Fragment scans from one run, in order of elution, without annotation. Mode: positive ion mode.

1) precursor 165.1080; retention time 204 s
|m/e|I(rel) [%]|
|---:|---:|
|55.0566|6|
|56.0490|3|
|56.0610|2|
|83.0600|100|
|83.0654|86|
|83.0859|4|
|84.0447|4|
|84.0652|2|
|91.0542|5|
|92.0620|4|
|93.0530|7|
|95.0620|3|
|99.0171|2|
|103.0572|3|
|105.0588|5|
|106.0672|4|
|106.0726|3|
|107.0745|22|
|112.0090|2|
|119.0825|2|
|120.0509|3|
|120.0798|3|
|123.0597|3|
|147.0447|2|
|150.0576|4|

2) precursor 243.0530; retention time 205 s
|m/e|I(rel) [%]|
|---:|---:|
|55.0535|11|
|77.0397|14|
|78.0437|13|
|79.0612|12|
|83.0870|15|
|84.0445|14|
|88.0842|15|
|92.0597|11|
|101.0117|21|
|101.0418|11|
|102.0558|10|
|112.1110|100|
|112.1188|59|
|112.8821|12|
|113.1159|12|
|114.0919|18|
|115.0737|12|
|116.0284|11|
|116.0701|28|
|121.1048|10|
|130.0622|12|
|131.0510|11|
|141.0502|10|
|141.0726|21|
|145.0678|19|
|154.0816|24|
|161.0706|12|
|162.0806|11|
|170.0666|11|
|172.0866|12|
|175.0878|14|
|180.0811|11|
|198.0647|13|
|200.1439|18|
|202.0805|11|
|207.1003|10|

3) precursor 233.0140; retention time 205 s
|m/e|I(rel) [%]|
|---:|---:|
|55.9280|2|
|75.0188|3|
|75.0263|6|
|103.0184|63|
|104.0202|8|
|107.0601|2|
|108.0495|3|
|110.0823|5|
|126.0473|2|
|128.9867|3|
|132.0794|6|
|134.0684|3|
|135.0489|5|
|136.9607|3|
|142.0639|4|
|147.0568|2|
|149.0531|2|
|150.0880|4|
|150.0936|6|
|150.9711|3|
|151.0664|5|
|151.0904|16|
|152.0710|18|
|152.0836|6|
|152.0917|4|
|152.1032|3|
|152.1106|8|
|159.0481|2|
|159.0839|5|
|173.0608|3|
|175.0040|100|
|175.8175|2|
|176.0126|6|
|187.0839|5|
|201.1075|2|
|205.0999|2|

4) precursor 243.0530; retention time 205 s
|m/e|I(rel) [%]|
|---:|---:|
|83.0857|19|
|83.0909|9|
|91.0564|14|
|94.0687|5|
|95.0525|6|
|100.1160|6|
|107.0880|8|
|111.0480|7|
|112.1129|100|
|114.0930|10|
|115.0756|8|
|116.0726|26|
|123.0115|16|
|125.0513|12|
|133.1056|9|
|136.0397|8|
|143.0906|13|
|145.0249|9|
|152.0125|5|
|153.0684|8|
|154.0656|7|
|156.0873|9|
|161.0701|6|
|170.0730|6|
|172.0943|13|
|180.0268|7|
|182.1457|8|
|183.1065|6|
|198.1487|7|
|200.0491|7|
|215.0486|5|
|225.0511|5|
|225.0641|6|
|226.1365|7|
|227.1459|10|
|228.1097|8|

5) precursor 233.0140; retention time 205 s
|m/e|I(rel) [%]|
|---:|---:|
|76.0257|7|
|91.0605|6|
|103.0183|92|
|104.0218|4|
|106.0701|4|
|107.0506|5|
|110.0225|4|
|117.0714|5|
|120.0827|5|
|131.0511|5|
|134.0568|6|
|135.0414|14|
|146.0985|11|
|147.0137|4|
|150.0847|4|
|151.0946|7|
|151.1070|5|
|152.0652|7|
|152.0722|19|
|152.0807|8|
|152.1074|4|
|155.0936|6|
|159.0961|4|
|160.0759|5|
|160.0828|4|
|163.0549|4|
|170.0655|7|
|174.1003|4|
|175.0046|100|
|175.1333|4|
|180.1051|5|
|187.0372|4|
|187.1169|4|
|187.1241|4|
|188.1469|5|
|210.1056|5|

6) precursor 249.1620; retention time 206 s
|m/e|I(rel) [%]|
|---:|---:|
|69.0452|58|
|70.0438|9|
|79.0604|7|
|81.0697|6|
|83.0876|6|
|101.0149|6|
|105.0736|11|
|106.0579|4|
|120.0432|6|
|122.0585|13|
|122.0656|11|
|122.0960|8|
|123.0678|7|
|124.0816|5|
|134.0620|6|
|149.1035|7|
|149.1199|4|
|150.0571|4|
|151.0312|7|
|151.0424|16|
|151.0543|4|
|151.1168|12|
|151.1223|26|
|151.1305|17|
|167.0771|19|
|167.0864|58|
|167.1188|22|
|167.1284|7|
|168.0685|100|
|168.1017|5|
|168.1253|5|
|190.9398|5|
|192.1034|6|
|196.0795|5|
|203.1251|5|
|204.1433|11|

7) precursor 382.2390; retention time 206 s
|m/e|I(rel) [%]|
|---:|---:|
|60.0578|3|
|84.0802|4|
|112.1118|18|
|126.1286|100|
|127.0903|7|
|127.1332|5|
|151.0376|7|
|154.0548|4|
|155.0808|5|
|155.1725|7|
|160.0638|5|
|163.0753|4|
|174.1045|4|
|175.1200|3|
|178.1301|4|
|182.1209|16|
|193.0907|6|
|208.0587|5|
|209.0349|3|
|221.1277|3|
|223.1029|8|
|225.1620|8|
|229.0158|4|
|241.2077|4|
|242.1965|3|
|252.0873|5|
|254.1059|6|
|255.1048|4|
|259.1552|5|
|281.1305|9|
|282.1360|4|
|283.1125|7|
|328.2017|3|
|337.1469|4|
|364.1843|5|
|365.1347|7|

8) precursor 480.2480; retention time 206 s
|m/e|I(rel) [%]|
|---:|---:|
|114.0967|20|
|153.0970|24|
|155.0505|28|
|162.0546|22|
|176.0557|100|
|185.1103|41|
|194.1198|75|
|199.1714|49|
|200.1218|58|
|200.1303|98|
|200.1388|28|
|202.0649|25|
|215.1275|27|
|216.0788|21|
|229.0947|27|
|242.0719|32|
|252.0908|49|
|263.9927|30|
|272.1556|23|
|275.1751|31|
|289.1663|26|
|296.1565|21|
|305.1821|28|
|316.0211|25|
|318.2284|41|
|346.0952|26|
|351.0817|36|
|374.2047|34|
|381.1165|54|
|382.1429|21|
|382.1907|27|
|432.1671|24|
|434.2614|22|
|445.1574|38|
|462.3064|43|
|463.2097|40|

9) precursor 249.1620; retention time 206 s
|m/e|I(rel) [%]|
|---:|---:|
|69.0461|55|
|70.0488|5|
|79.0548|7|
|81.0703|15|
|82.0729|5|
|91.0597|7|
|98.0972|5|
|106.0660|5|
|119.9904|4|
|121.0707|14|
|121.0779|8|
|122.0611|12|
|122.0919|9|
|131.0847|4|
|148.1171|7|
|149.0250|6|
|149.0696|6|
|149.1275|4|
|151.0400|35|
|151.1237|59|
|152.1243|8|
|157.0626|6|
|157.1022|4|
|162.1014|7|
|166.0922|13|
|167.0827|34|
|167.0962|10|
|167.1179|21|
|168.0665|100|
|168.0893|4|
|168.1024|5|
|168.1137|4|
|175.0638|4|
|198.0819|4|
|204.1068|4|
|221.0972|5|

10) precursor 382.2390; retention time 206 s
|m/e|I(rel) [%]|
|---:|---:|
|83.0861|6|
|98.0966|5|
|111.0412|7|
|126.1280|100|
|126.1360|20|
|127.0811|5|
|127.0903|9|
|127.1301|16|
|142.0955|12|
|149.0179|6|
|152.0685|5|
|152.1447|9|
|158.0799|5|
|182.1237|24|
|203.1109|11|
|205.1216|5|
|207.0796|7|
|226.0870|9|
|227.1813|6|
|231.0795|7|
|236.1424|9|
|240.0478|6|
|241.1916|7|
|255.0835|5|
|263.1088|6|
|263.1230|8|
|267.1099|7|
|281.1282|37|
|285.1215|5|
|297.1584|9|
|320.2382|11|
|339.1021|6|
|351.1704|6|
|353.2212|7|
|365.1482|7|
|382.2372|16|

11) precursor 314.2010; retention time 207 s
|m/e|I(rel) [%]|
|---:|---:|
|83.0833|11|
|84.0874|6|
|95.0550|10|
|95.0643|6|
|97.0720|8|
|99.0618|5|
|100.1153|18|
|109.0673|5|
|112.1140|100|
|113.1176|6|
|115.0417|5|
|130.0490|5|
|139.0826|16|
|154.0807|8|
|165.0709|5|
|166.0824|6|
|174.1134|6|
|178.1299|7|
|181.1299|8|
|199.0842|5|
|211.1250|6|
|212.0747|6|
|215.0804|6|
|216.0625|7|
|224.1103|7|
|233.0555|8|
|233.0841|10|
|233.1383|6|
|250.1108|10|
|255.0898|5|
|268.1573|9|
|283.1086|6|
|296.1332|9|
|296.2196|11|
|297.1677|7|
|297.2301|8|

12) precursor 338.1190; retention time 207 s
|m/e|I(rel) [%]|
|---:|---:|
|112.0932|33|
|112.1131|52|
|113.0296|13|
|113.0729|18|
|120.0803|16|
|131.0051|13|
|146.0231|24|
|146.0328|19|
|178.0870|14|
|180.0633|19|
|189.0933|15|
|189.1310|18|
|191.0908|33|
|192.0319|22|
|192.1087|27|
|194.1640|17|
|203.0596|15|
|208.1693|13|
|213.0270|16|
|220.0988|13|
|223.1564|13|
|235.1233|100|
|238.1098|14|
|239.0757|26|
|256.0652|22|
|256.1168|43|
|256.1319|15|
|257.1020|22|
|257.1257|14|
|263.1023|16|
|279.1408|17|
|297.1359|13|
|303.1122|13|
|319.0956|17|
|320.1374|18|
|321.0647|14|

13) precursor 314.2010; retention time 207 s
|m/e|I(rel) [%]|
|---:|---:|
|81.0713|4|
|91.0550|8|
|105.0753|9|
|111.0803|4|
|112.1129|100|
|112.1199|18|
|113.1136|6|
|114.0942|5|
|119.0851|7|
|125.0276|13|
|125.0460|7|
|127.0738|8|
|127.0800|5|
|131.0957|9|
|132.0490|5|
|133.1036|5|
|164.0643|4|
|166.0899|4|
|170.0969|5|
|171.0964|5|
|175.0551|5|
|197.1074|9|
|212.1745|9|
|220.1716|4|
|227.0289|6|
|229.0284|6|
|230.0308|6|
|232.0838|7|
|234.1238|7|
|240.1033|10|
|268.1209|5|
|268.2189|8|
|271.1900|4|
|278.2036|6|
|298.0780|5|
|300.1023|6|

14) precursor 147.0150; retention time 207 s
|m/e|I(rel) [%]|
|---:|---:|
|65.0386|20|
|65.0466|18|
|69.0712|3|
|75.0218|3|
|77.0416|7|
|79.0574|4|
|88.9802|7|
|91.0542|100|
|92.0559|4|
|92.0651|5|
|101.0352|3|
|101.0476|5|
|102.0375|8|
|103.0568|6|
|105.9585|4|
|118.0405|5|
|118.0618|3|
|119.0468|12|
|119.0938|5|
|129.0748|3|
|131.0592|13|
|132.0695|9|
|133.0913|3|
|145.0678|4|

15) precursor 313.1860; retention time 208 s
|m/e|I(rel) [%]|
|---:|---:|
|81.0680|6|
|83.0939|6|
|107.0842|9|
|112.0868|8|
|112.1131|100|
|114.0828|6|
|124.0781|7|
|128.0697|6|
|131.0854|8|
|136.0263|5|
|138.1224|5|
|149.0192|11|
|149.0584|6|
|150.0262|11|
|150.0351|5|
|153.0840|9|
|160.0828|12|
|165.0943|9|
|176.1277|5|
|183.0936|5|
|184.0902|12|
|188.1165|6|
|199.0720|6|
|199.0923|6|
|200.0675|7|
|228.0622|8|
|231.1288|13|
|231.1416|7|
|238.1614|5|
|242.1047|12|
|258.1115|5|
|265.0966|7|
|267.2081|7|
|295.2274|7|
|296.1932|5|
|296.2175|6|

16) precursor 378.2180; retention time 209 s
|m/e|I(rel) [%]|
|---:|---:|
|69.0462|9|
|102.0617|16|
|112.1135|100|
|115.0798|10|
|131.0930|10|
|138.0968|10|
|168.0645|9|
|168.1028|15|
|176.1249|9|
|183.9841|9|
|188.1101|12|
|192.1694|9|
|200.0771|9|
|203.0963|15|
|207.0748|25|
|217.0370|9|
|222.0691|17|
|229.0976|13|
|236.1523|16|
|240.1091|10|
|240.1638|9|
|244.1022|9|
|261.0871|9|
|268.0906|9|
|268.1100|10|
|275.1238|10|
|277.1098|10|
|278.0860|20|
|278.1258|12|
|285.1151|9|
|297.1591|18|
|322.0874|13|
|337.1317|9|
|337.1678|11|
|348.1013|12|
|361.1717|15|

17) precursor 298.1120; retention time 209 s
|m/e|I(rel) [%]|
|---:|---:|
|79.0562|4|
|81.0354|4|
|81.0686|3|
|91.0612|9|
|95.0284|5|
|105.0703|4|
|112.0814|7|
|112.1100|8|
|119.0926|7|
|138.0328|3|
|141.0375|5|
|149.0287|3|
|154.0695|8|
|155.0738|4|
|156.0863|4|
|181.0731|3|
|183.0611|3|
|184.0605|4|
|184.1383|4|
|186.1157|5|
|189.0924|3|
|194.0073|4|
|195.1042|3|
|197.0937|4|
|200.0734|100|
|201.0656|5|
|201.0770|5|
|211.0754|7|
|212.0638|4|
|216.0640|23|
|216.1092|8|
|235.0900|8|
|240.0978|4|
|253.0979|8|
|254.0751|5|
|281.1335|3|

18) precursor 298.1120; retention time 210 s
|m/e|I(rel) [%]|
|---:|---:|
|81.0705|9|
|85.0395|7|
|99.0054|6|
|100.1153|15|
|105.0363|18|
|109.0712|8|
|112.1140|29|
|121.0616|8|
|124.0777|6|
|137.0985|9|
|146.0758|6|
|151.0415|9|
|152.0399|9|
|154.0890|8|
|179.0779|9|
|181.0799|7|
|186.1189|7|
|187.0695|10|
|187.1173|10|
|191.1080|7|
|198.0579|17|
|199.0754|6|
|200.0724|100|
|200.1103|9|
|201.0742|14|
|204.9919|7|
|215.0878|6|
|215.9663|10|
|216.0683|64|
|216.0775|16|
|216.0997|7|
|217.0096|6|
|227.0725|11|
|253.1048|6|
|280.1638|7|
|281.1081|13|

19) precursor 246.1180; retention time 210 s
|m/e|I(rel) [%]|
|---:|---:|
|69.0447|4|
|83.0858|4|
|105.0295|3|
|113.0232|2|
|115.0518|2|
|118.0655|6|
|118.0722|3|
|120.0779|3|
|129.0685|3|
|131.0531|3|
|146.0591|7|
|146.0672|3|
|147.0565|4|
|148.0398|7|
|148.1142|2|
|151.1217|4|
|164.0706|100|
|165.0589|4|
|165.0716|14|
|165.1041|11|
|167.0859|6|
|205.9920|4|
|211.0619|2|
|212.0562|2|
|229.0583|2|
|229.1399|2|

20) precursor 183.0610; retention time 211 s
|m/e|I(rel) [%]|
|---:|---:|
|56.9389|4|
|56.9423|5|
|77.0364|5|
|91.0527|5|
|92.0192|3|
|95.0653|5|
|97.9679|24|
|100.9344|9|
|107.0652|5|
|115.0545|100|
|115.0641|24|
|116.0574|18|
|123.0801|5|
|125.0175|6|
|127.0547|6|
|128.0444|3|
|128.0573|8|
|128.0732|8|
|129.0627|20|
|129.0725|10|
|140.0563|4|
|141.0547|9|
|141.1128|7|
|142.0625|8|
|142.0734|17|
|143.0766|3|
|153.0710|3|
|154.0727|5|
|155.0622|6|
|155.0806|7|
|156.0916|5|
|166.0752|15|
|167.0652|24|
|168.0728|45|
|169.0929|10|
|183.0646|3|

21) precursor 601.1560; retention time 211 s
|m/e|I(rel) [%]|
|---:|---:|
|86.0934|7|
|131.0474|10|
|151.0489|9|
|172.1222|13|
|177.1203|12|
|217.1359|9|
|271.1232|7|
|292.7947|13|
|309.0279|10|
|323.1874|10|
|336.0920|8|
|344.0923|14|
|368.1331|9|
|370.1718|7|
|403.1083|17|
|408.1226|7|
|418.0764|9|
|435.1295|11|
|440.1242|8|
|446.2220|12|
|454.2370|8|
|483.6754|7|
|491.1387|100|
|514.2286|8|
|518.1486|12|
|534.1885|15|
|539.1752|43|
|540.1338|9|
|540.1976|10|
|541.1517|11|
|556.1602|13|
|570.2285|7|
|583.1333|10|
|583.1721|12|
|583.3792|12|
|584.1990|24|

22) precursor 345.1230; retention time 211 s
|m/e|I(rel) [%]|
|---:|---:|
|86.0997|10|
|89.0662|12|
|106.0741|7|
|112.0449|20|
|112.1123|19|
|134.0885|8|
|135.0861|7|
|142.0672|7|
|145.0471|7|
|149.0702|8|
|152.0705|7|
|171.0748|9|
|174.0630|8|
|179.0081|9|
|179.0402|10|
|185.1229|7|
|187.0755|8|
|189.0985|16|
|216.9987|13|
|217.1042|10|
|218.1035|7|
|219.2053|8|
|230.9998|14|
|239.1489|7|
|241.1162|14|
|244.0970|11|
|246.1283|9|
|263.1035|28|
|263.1183|8|
|263.1437|11|
|264.0955|12|
|264.1290|12|
|281.1129|22|
|287.1128|100|
|288.0973|12|
|295.1666|11|

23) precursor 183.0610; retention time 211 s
|m/e|I(rel) [%]|
|---:|---:|
|56.9421|2|
|77.0411|4|
|79.0495|4|
|80.0559|4|
|81.0675|2|
|86.0216|2|
|94.0756|3|
|97.0738|2|
|97.9688|5|
|100.9334|5|
|100.9607|5|
|113.0073|4|
|115.0557|100|
|116.0573|2|
|122.0835|3|
|124.8929|3|
|124.8985|6|
|127.0530|9|
|129.0438|2|
|129.0767|5|
|131.0823|3|
|140.0513|11|
|141.0578|6|
|142.0601|4|
|142.0734|16|
|148.1157|2|
|155.0730|9|
|156.0840|7|
|157.0838|2|
|166.0715|6|
|167.0609|2|
|167.0737|7|
|168.0498|4|
|168.0682|23|
|169.0512|3|
|169.0695|4|

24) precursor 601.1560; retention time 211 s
|m/e|I(rel) [%]|
|---:|---:|
|185.0461|25|
|201.1327|51|
|238.0956|20|
|244.1165|20|
|244.1375|17|
|247.0068|18|
|263.0975|17|
|274.1149|18|
|286.1006|39|
|295.6768|42|
|301.1369|46|
|307.1110|17|
|322.1550|19|
|323.0831|29|
|328.1130|18|
|328.1298|45|
|331.2050|18|
|355.2693|20|
|397.1625|46|
|403.2100|29|
|410.0797|28|
|413.0861|18|
|430.6627|17|
|432.1249|30|
|435.0795|18|
|466.4844|18|
|491.1283|28|
|491.1509|17|
|503.2179|18|
|512.2281|18|
|513.5417|17|
|539.1652|100|
|563.2069|26|
|583.2416|33|
|584.1639|37|
|584.1918|20|

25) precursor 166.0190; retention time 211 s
|m/e|I(rel) [%]|
|---:|---:|
|65.0388|17|
|65.0437|7|
|69.0494|4|
|75.0201|3|
|77.0331|3|
|77.0386|15|
|78.0431|3|
|79.0549|14|
|80.0448|2|
|80.0591|3|
|84.9371|3|
|84.9600|100|
|91.0518|5|
|91.0568|6|
|92.0526|3|
|92.0583|4|
|93.0353|5|
|94.0439|3|
|106.0673|9|
|108.0537|4|
|109.0758|2|
|113.0370|3|
|116.0485|3|
|121.0237|18|
|121.0307|32|
|122.0351|4|
|125.0665|4|
|128.0600|3|
|137.0715|3|
|140.0421|3|
|141.0681|2|
|149.0277|22|
|149.0594|3|
|151.0601|6|
|152.0588|8|
|152.0647|14|

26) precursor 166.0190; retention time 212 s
|m/e|I(rel) [%]|
|---:|---:|
|65.0387|22|
|77.0385|19|
|77.0450|20|
|78.0437|9|
|79.0539|15|
|79.0635|5|
|84.9580|58|
|84.9634|42|
|91.0584|8|
|93.0365|26|
|93.0654|6|
|93.0748|8|
|96.0665|5|
|103.0903|6|
|105.0326|9|
|105.0696|9|
|107.0702|11|
|108.0660|7|
|109.0770|5|
|114.0378|5|
|120.0900|9|
|121.0298|97|
|121.0812|5|
|121.0892|8|
|122.0288|11|
|122.0368|23|
|123.0899|13|
|139.0515|5|
|139.0610|6|
|139.0825|7|
|141.0661|5|
|148.0459|6|
|149.0208|18|
|149.0267|12|
|152.0555|28|
|152.0668|100|

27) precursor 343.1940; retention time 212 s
|m/e|I(rel) [%]|
|---:|---:|
|83.0926|19|
|87.1017|10|
|100.0443|11|
|105.0333|18|
|112.1134|100|
|114.0867|16|
|116.0691|10|
|127.0734|20|
|156.0737|16|
|160.0738|17|
|170.0549|10|
|171.0602|13|
|177.0967|18|
|179.1058|17|
|185.0969|24|
|185.1056|12|
|185.1732|10|
|186.1122|10|
|202.0888|10|
|210.1505|18|
|211.0861|13|
|217.0663|17|
|218.0939|11|
|224.0981|13|
|232.1208|10|
|236.0795|11|
|240.0948|12|
|242.9379|10|
|251.0903|10|
|252.1406|10|
|254.1195|19|
|261.0949|14|
|262.0706|17|
|262.1174|10|
|325.1327|12|
|343.1982|10|

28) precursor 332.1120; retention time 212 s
|m/e|I(rel) [%]|
|---:|---:|
|88.0428|29|
|97.0621|26|
|100.0820|48|
|103.0407|25|
|112.1144|66|
|124.0852|32|
|129.0625|30|
|145.0484|32|
|150.0551|60|
|158.0960|27|
|160.0802|24|
|160.1256|34|
|161.0372|26|
|166.0853|23|
|174.0777|24|
|175.1192|28|
|203.9958|29|
|204.0092|25|
|205.1075|28|
|215.1275|23|
|216.0671|39|
|228.0971|100|
|228.1585|23|
|231.0437|26|
|233.1083|26|
|233.1211|26|
|233.1296|25|
|235.1254|34|
|250.0494|44|
|250.0975|34|
|250.1131|87|
|256.0981|29|
|269.1372|26|
|287.1464|39|
|289.0735|27|
|291.1020|35|

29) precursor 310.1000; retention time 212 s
|m/e|I(rel) [%]|
|---:|---:|
|81.0689|11|
|83.0898|12|
|91.0602|26|
|91.0652|14|
|94.0672|11|
|105.0387|24|
|107.0918|21|
|112.1114|12|
|120.0824|15|
|122.0930|20|
|122.1003|12|
|123.0844|39|
|137.0711|15|
|138.0420|11|
|140.1073|100|
|148.0359|16|
|149.0274|25|
|154.0864|13|
|164.1087|14|
|168.0953|37|
|168.1104|20|
|170.0615|12|
|177.0780|11|
|179.0326|21|
|181.0796|25|
|182.1317|17|
|207.0702|22|
|209.0960|19|
|222.1822|18|
|234.0808|22|
|235.0770|16|
|239.0652|15|
|252.0842|28|
|264.1130|15|
|275.1371|12|
|293.2130|14|

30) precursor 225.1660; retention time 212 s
|m/e|I(rel) [%]|
|---:|---:|
|56.0489|26|
|79.0557|21|
|81.0694|48|
|84.0491|22|
|97.0875|43|
|98.0838|25|
|98.0955|31|
|105.0675|29|
|109.0879|29|
|112.1108|29|
|116.0605|32|
|116.1061|100|
|116.1149|43|
|121.0724|44|
|125.0625|26|
|125.0775|30|
|125.1115|30|
|127.1229|30|
|127.1296|25|
|134.1062|45|
|137.9659|23|
|141.9698|24|
|142.9362|26|
|143.0782|58|
|143.1094|33|
|143.1196|58|
|149.0399|36|
|150.0989|21|
|161.0744|25|
|168.0700|42|
|169.0703|34|
|179.0830|29|
|195.0265|21|
|207.1532|54|
|212.0963|21|
|223.0699|33|

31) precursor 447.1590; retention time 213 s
|m/e|I(rel) [%]|
|---:|---:|
|96.0786|26|
|101.0709|24|
|112.1117|48|
|129.0510|26|
|139.0649|23|
|140.0701|18|
|169.0485|19|
|187.0613|18|
|197.0338|43|
|198.1181|29|
|207.0616|29|
|218.9986|29|
|219.0411|18|
|235.0643|23|
|239.1237|18|
|255.0771|22|
|259.0635|100|
|270.0747|33|
|273.0836|18|
|273.0946|23|
|274.0696|23|
|275.1151|37|
|281.0580|18|
|287.0901|26|
|304.1954|19|
|315.1111|18|
|319.1510|25|
|323.0249|25|
|323.1584|20|
|351.1235|23|
|356.1724|18|
|389.1844|40|
|404.1915|18|
|407.1438|19|
|431.0951|21|
|447.1536|59|

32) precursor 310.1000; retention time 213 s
|m/e|I(rel) [%]|
|---:|---:|
|74.0318|19|
|91.0584|14|
|100.1195|15|
|107.0492|27|
|112.1171|43|
|122.0958|53|
|123.0816|27|
|126.0879|23|
|136.0518|20|
|137.0738|15|
|139.0687|21|
|140.1029|57|
|148.0368|14|
|149.0219|25|
|149.0332|16|
|150.0943|20|
|151.0837|22|
|152.1035|14|
|168.0961|29|
|168.1057|25|
|188.0236|27|
|204.1766|22|
|206.1170|15|
|211.0803|38|
|211.1443|27|
|215.1054|20|
|222.0358|22|
|222.1870|100|
|223.0918|22|
|228.0840|15|
|228.1233|19|
|230.1350|16|
|245.1105|17|
|274.0572|15|
|275.1815|24|
|293.1930|34|

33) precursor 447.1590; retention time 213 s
|m/e|I(rel) [%]|
|---:|---:|
|87.0464|23|
|112.1093|100|
|147.0742|28|
|157.0458|37|
|162.0703|24|
|183.1082|27|
|185.0062|23|
|207.1144|31|
|209.0158|34|
|237.1312|31|
|246.1427|28|
|250.0680|42|
|251.0898|28|
|252.1237|78|
|253.1593|66|
|275.1438|34|
|280.0794|28|
|291.1379|22|
|296.1173|38|
|299.1484|34|
|318.1512|23|
|337.1853|40|
|350.1594|29|
|351.1369|28|
|353.1743|25|
|357.2073|82|
|366.1416|26|
|376.1553|25|
|389.1729|31|
|401.1448|34|
|402.1224|25|
|407.1608|25|
|430.1473|25|
|430.2173|31|
|430.2372|46|
|447.1550|50|

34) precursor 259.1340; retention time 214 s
|m/e|I(rel) [%]|
|---:|---:|
|65.0407|10|
|83.0455|8|
|91.0539|12|
|96.0825|18|
|97.0662|12|
|105.0363|8|
|114.0902|100|
|115.0914|18|
|128.0637|10|
|131.0552|7|
|132.0682|13|
|132.9759|9|
|135.1142|9|
|150.0948|7|
|159.0715|6|
|161.0471|7|
|161.0703|9|
|173.0946|9|
|175.0661|7|
|177.0666|82|
|177.0750|31|
|177.1028|9|
|178.0492|26|
|178.0697|7|
|178.0854|35|
|178.0949|16|
|187.0488|7|
|189.0175|9|
|204.0794|6|
|206.1223|8|
|212.0963|10|
|214.0918|7|
|214.1450|14|
|218.1515|8|
|227.1299|11|
|243.0967|7|

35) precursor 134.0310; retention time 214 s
|m/e|I(rel) [%]|
|---:|---:|
|77.0309|11|
|77.0396|77|
|77.0496|23|
|79.0509|15|
|79.0561|29|
|80.0546|6|
|89.0355|18|
|89.0413|7|
|90.0478|10|
|91.0554|5|
|92.0561|7|
|93.0327|7|
|93.0630|5|
|105.0696|5|
|106.0604|5|
|106.0728|21|
|107.0488|100|
|108.0581|5|
|116.0462|38|
|116.0553|31|
|117.0417|5|
|117.0543|10|
|117.0651|42|
|118.0678|11|

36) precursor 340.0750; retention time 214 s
|m/e|I(rel) [%]|
|---:|---:|
|95.0618|10|
|98.0884|8|
|112.1105|34|
|113.1322|11|
|121.0302|10|
|145.0906|7|
|149.0235|100|
|150.0284|16|
|164.1191|10|
|172.8229|13|
|188.1005|8|
|192.1465|7|
|193.0987|7|
|206.0953|7|
|207.0636|24|
|207.0782|29|
|208.0689|12|
|214.0755|8|
|222.1211|8|
|223.1411|8|
|230.1421|10|
|236.0547|12|
|236.0616|26|
|236.0720|12|
|240.0915|12|
|242.1379|8|
|257.1182|15|
|258.0839|8|
|258.1119|7|
|264.2068|8|
|272.1363|16|
|280.0479|8|
|283.1012|8|
|313.1133|7|
|322.2039|20|
|323.1011|8|

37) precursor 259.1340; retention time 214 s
|m/e|I(rel) [%]|
|---:|---:|
|69.0665|9|
|83.0562|14|
|95.0799|7|
|101.0311|7|
|104.0490|8|
|105.0721|15|
|111.0515|9|
|114.0719|9|
|114.0929|100|
|115.0946|19|
|118.9266|12|
|121.0658|8|
|124.0571|9|
|125.0263|8|
|127.0516|9|
|128.1127|30|
|129.0659|11|
|133.0793|14|
|133.1044|8|
|136.9391|12|
|137.0462|16|
|151.0827|11|
|153.0703|8|
|160.0394|12|
|161.0964|10|
|177.0681|98|
|177.1042|15|
|178.0462|9|
|178.0535|16|
|178.0890|70|
|183.0144|8|
|185.9967|9|
|188.0791|9|
|213.1083|17|
|215.1719|9|
|242.1419|8|

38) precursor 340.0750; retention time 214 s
|m/e|I(rel) [%]|
|---:|---:|
|79.0561|8|
|88.0417|10|
|100.1163|11|
|105.0392|9|
|111.0472|15|
|112.1125|14|
|114.0970|7|
|121.0295|7|
|125.0529|15|
|132.0699|8|
|138.1291|12|
|139.0723|9|
|149.0228|100|
|149.0611|9|
|157.0655|7|
|179.0425|8|
|194.0501|9|
|206.1300|18|
|207.0663|61|
|208.0647|8|
|208.0775|7|
|209.0763|9|
|223.1385|9|
|234.0452|12|
|235.0292|10|
|235.0776|8|
|236.0547|9|
|236.0659|24|
|241.1631|17|
|252.0165|9|
|257.1114|8|
|258.0830|9|
|259.1217|10|
|264.0603|7|
|283.1129|7|
|295.0886|7|

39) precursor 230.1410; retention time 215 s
|m/e|I(rel) [%]|
|---:|---:|
|55.0539|12|
|83.0840|31|
|83.0923|27|
|85.0640|10|
|86.0596|29|
|93.0643|8|
|94.0610|20|
|98.0960|10|
|102.0682|8|
|104.0346|9|
|111.0805|14|
|112.1107|100|
|112.1182|19|
|113.1172|25|
|121.0299|11|
|127.0774|8|
|128.0626|12|
|129.0696|8|
|131.0527|8|
|133.0841|8|
|140.0557|8|
|143.0488|8|
|147.1229|17|
|148.0400|8|
|148.0943|54|
|149.0756|14|
|156.0897|8|
|157.0588|19|
|160.0793|20|
|165.0709|8|
|166.0742|12|
|168.0744|10|
|168.0836|17|
|181.1202|9|
|212.0664|14|
|215.0428|8|

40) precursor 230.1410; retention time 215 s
|m/e|I(rel) [%]|
|---:|---:|
|65.0412|8|
|83.0817|27|
|83.0865|100|
|86.0592|12|
|91.0531|13|
|93.0690|11|
|97.0696|12|
|102.0899|11|
|103.0994|10|
|108.0548|13|
|112.1112|87|
|112.1192|38|
|113.0677|9|
|126.0558|9|
|127.0502|18|
|129.0735|58|
|130.0780|16|
|131.0540|16|
|132.0864|10|
|145.1034|8|
|146.0732|9|
|148.0939|13|
|148.1024|12|
|153.0691|8|
|157.0663|45|
|161.0811|13|
|166.0803|25|
|168.0800|8|
|168.0881|14|
|189.0743|13|
|190.0682|11|
|195.0540|10|
|212.0195|19|
|213.0797|10|
|214.1178|11|
|228.0826|9|

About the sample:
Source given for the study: cover crops
Preparation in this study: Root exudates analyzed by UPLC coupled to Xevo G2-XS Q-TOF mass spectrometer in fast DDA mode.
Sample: material: root exudate
Dataset: CoverCrop RootExudates LCMS/MS DDA
Tags: cover crops
